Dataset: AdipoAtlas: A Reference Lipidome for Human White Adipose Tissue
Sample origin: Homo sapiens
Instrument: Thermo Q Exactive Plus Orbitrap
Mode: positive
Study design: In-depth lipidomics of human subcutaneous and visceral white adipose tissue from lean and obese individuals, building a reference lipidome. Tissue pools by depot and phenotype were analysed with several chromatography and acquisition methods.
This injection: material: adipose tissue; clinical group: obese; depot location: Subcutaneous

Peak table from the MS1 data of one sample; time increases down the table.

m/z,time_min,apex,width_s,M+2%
114.092,11.31,1.3e6,29,-
570.397,11.31,6.7e5,15,-
149.023,11.35,1.5e6,3,-
846.578,11.35,8.5e5,15,-
220.935,11.36,1.1e6,7,-
570.732,11.36,6.7e5,14,-
102.092,11.38,3.0e6,5,-
141.000,11.40,4.2e6,5,-
125.986,11.40,1.1e6,29,-
105.954,11.40,6.7e5,20,-
177.055,11.41,1.6e6,119,-
159.030,11.41,8.5e5,15,-
214.085,11.42,1.4e6,5,-
118.065,11.43,2.1e6,9,-
220.935,11.44,1.0e6,5,-
824.565,11.45,1.1e6,15,-
515.374,11.45,6.4e5,8,-
226.951,11.47,2.5e6,5,-
102.092,11.49,3.0e6,9,-
356.909,11.49,6.4e5,105,-
219.174,11.49,5.8e5,11,-
141.000,11.50,3.5e6,5,-
214.085,11.52,1.2e6,12,-
171.149,11.52,6.9e5,19,-
118.065,11.53,2.1e6,4,-
214.095,11.53,1.2e6,11,-
159.030,11.53,8.3e5,16,-
435.347,11.53,5.9e5,9,-
802.552,11.54,1.2e6,17,-
149.023,11.55,1.8e6,26,-
102.092,11.60,2.9e6,10,-
780.539,11.60,1.3e6,16,-
226.951,11.62,2.5e6,6,-
118.065,11.62,2.2e6,11,-
100.076,11.63,6.0e6,5,-
103.956,11.63,1.6e6,105,-
214.085,11.63,1.3e6,13,-
781.040,11.64,1.1e6,16,-
549.409,11.64,9.6e5,9,9
164.013,11.64,9.0e5,9,-
146.980,11.65,4.9e6,48,-
441.298,11.65,9.7e5,20,-
164.921,11.66,8.6e5,10,-
220.935,11.67,1.0e6,16,-
288.922,11.71,1.7e6,107,-
758.526,11.71,1.1e6,17,-
502.345,11.71,6.5e5,10,-
105.954,11.73,6.9e5,12,-
118.065,11.74,2.2e6,3,-
391.288,11.74,5.5e5,8,-
214.084,11.75,1.3e6,20,-
298.310,11.75,8.7e5,10,-
159.011,11.77,1.4e6,185,-
159.030,11.77,7.9e5,5,-
114.092,11.78,1.2e6,3,-
102.092,11.79,4.0e6,4,-
283.707,11.79,2.7e6,9,-
312.326,11.81,2.2e6,13,-
223.133,11.81,6.7e5,10,-
736.513,11.81,1.0e6,15,-
410.318,11.81,5.7e5,9,-
114.092,11.82,1.2e6,4,-
410.399,11.83,6.0e5,8,-
466.366,11.84,4.2e6,11,7
877.794,11.84,3.8e6,8,18
715.001,11.84,7.2e5,15,-
149.023,11.86,1.8e6,4,-
164.013,11.87,9.7e5,32,-
214.094,11.88,5.7e5,7,-
714.499,11.90,7.9e5,17,-
121.966,11.90,7.9e5,142,-
141.000,11.91,4.1e6,13,-
105.954,11.91,6.6e5,3,-
118.065,11.93,2.4e6,10,-
226.951,11.93,2.5e6,6,-
105.954,11.95,6.6e5,9,-
141.000,11.96,4.0e6,7,-
214.095,11.96,1.2e6,24,-
114.092,11.97,1.3e6,10,-
692.486,11.97,5.6e5,18,-
220.935,12.00,1.0e6,17,-
934.640,12.03,3.9e6,8,20
939.595,12.03,3.2e6,8,21
955.569,12.03,2.9e6,8,22
102.092,12.04,3.0e6,12,-
149.023,12.05,1.7e6,2,-
141.000,12.06,4.1e6,5,-
100.076,12.07,5.5e6,5,-
214.085,12.07,1.3e6,26,-
102.092,12.09,3.9e6,6,-
125.986,12.11,1.1e6,28,-
214.095,12.14,1.0e6,8,-
367.318,12.14,8.0e5,7,-
141.000,12.15,3.1e6,2,-
223.096,12.16,1.0e6,120,-
118.065,12.17,2.4e6,11,-
159.011,12.17,1.4e6,21,-
114.092,12.18,1.4e6,11,-
214.084,12.18,1.3e6,9,-
420.319,12.18,5.9e5,50,-
338.352,12.19,3.4e6,7,-
149.023,12.19,2.0e6,9,-
158.154,12.19,7.8e5,783,-
171.149,12.19,9.0e5,66,-
419.315,12.20,1.9e6,49,-
164.013,12.20,8.6e5,9,-
338.331,12.22,4.2e6,5,-
141.000,12.23,3.7e6,5,-
338.358,12.23,1.2e6,7,-
338.138,12.23,6.7e5,11,-
339.340,12.24,2.2e6,4,-
551.424,12.24,6.1e5,7,-
383.399,12.24,5.9e5,14,-
480.405,12.24,5.6e5,12,-
118.065,12.25,2.4e6,11,-
422.294,12.25,6.7e5,11,-
337.511,12.25,6.3e5,11,-
196.170,12.25,6.2e5,923,-
321.315,12.26,5.0e6,10,3
355.368,12.26,1.7e6,10,-
447.383,12.26,8.7e5,8,-
339.340,12.27,1.8e6,6,-
338.355,12.28,1.8e6,8,-
338.546,12.28,6.0e5,10,-
318.228,12.28,5.5e5,9,-
102.092,12.29,3.3e6,7,-
678.686,12.29,1.1e6,9,-
338.321,12.29,9.2e5,6,-
668.127,12.29,5.5e5,9,-
303.304,12.30,6.1e5,9,-
141.000,12.34,3.8e6,5,-
376.297,12.34,2.5e6,18,-
149.023,12.34,1.8e6,9,-
159.011,12.34,1.6e6,60,-
214.084,12.34,1.1e6,10,-
223.096,12.34,9.2e5,11,-
214.084,12.35,1.2e6,9,-
105.954,12.35,7.3e5,18,-
617.442,12.36,6.0e5,6,-
102.092,12.37,3.2e6,3,-
423.347,12.38,4.6e6,9,-
103.956,12.38,1.6e6,47,-
226.951,12.38,2.4e6,3,-
214.095,12.38,1.2e6,31,-
141.000,12.39,4.0e6,5,-
312.326,12.41,4.2e6,10,3
114.092,12.41,1.2e6,4,-
638.442,12.41,7.2e5,13,-
199.189,12.43,1.8e6,17,-
226.951,12.44,2.5e6,4,-
220.935,12.44,1.0e6,7,-
492.402,12.44,7.4e5,10,-
565.404,12.46,1.8e6,20,-
214.084,12.49,1.1e6,10,-
445.368,12.50,2.3e6,9,5
485.360,12.50,2.0e6,9,6
102.092,12.51,3.4e6,19,-
595.429,12.51,5.9e5,6,-
226.951,12.52,2.7e6,23,-
623.767,12.52,6.8e5,17,-
158.964,12.53,7.1e5,175,-
442.426,12.54,8.4e5,10,-
464.408,12.54,7.7e5,9,-
220.935,12.57,1.1e6,12,-
164.921,12.57,8.8e5,68,-
609.092,12.58,7.1e5,15,-
118.065,12.61,2.2e6,21,-
214.085,12.61,1.3e6,11,-
141.000,12.62,4.1e6,4,-
212.074,12.62,2.0e6,223,-
283.206,12.64,6.8e5,11,-
488.395,12.64,5.9e5,8,-
976.651,12.65,1.6e6,8,22
587.386,12.65,9.7e5,11,11
997.580,12.65,7.5e5,8,25
594.416,12.65,7.4e5,12,-
981.606,12.65,7.3e5,7,25
573.416,12.65,6.6e5,8,-
214.084,12.67,1.4e6,12,-
220.935,12.67,1.1e6,9,-
463.378,12.67,7.6e5,13,-
214.095,12.74,1.1e6,13,-
102.092,12.75,3.4e6,11,-
199.189,12.75,1.5e6,6,-
118.065,12.77,2.1e6,2,-
114.092,12.78,1.2e6,4,-
159.030,12.79,7.6e5,7,-
551.403,12.80,7.1e5,7,-
184.073,12.83,7.1e5,5,-
149.023,12.83,1.7e6,6,-
669.494,12.87,4.1e6,11,9
141.000,12.87,3.9e6,3,-
737.481,12.88,9.0e5,12,-
184.073,12.88,8.8e5,9,-
461.399,12.88,5.7e5,10,-
118.065,12.89,2.2e6,12,-
226.951,12.89,1.7e6,5,-
141.000,12.90,4.3e6,3,-
214.085,12.90,1.4e6,18,-
214.085,12.90,1.3e6,13,-
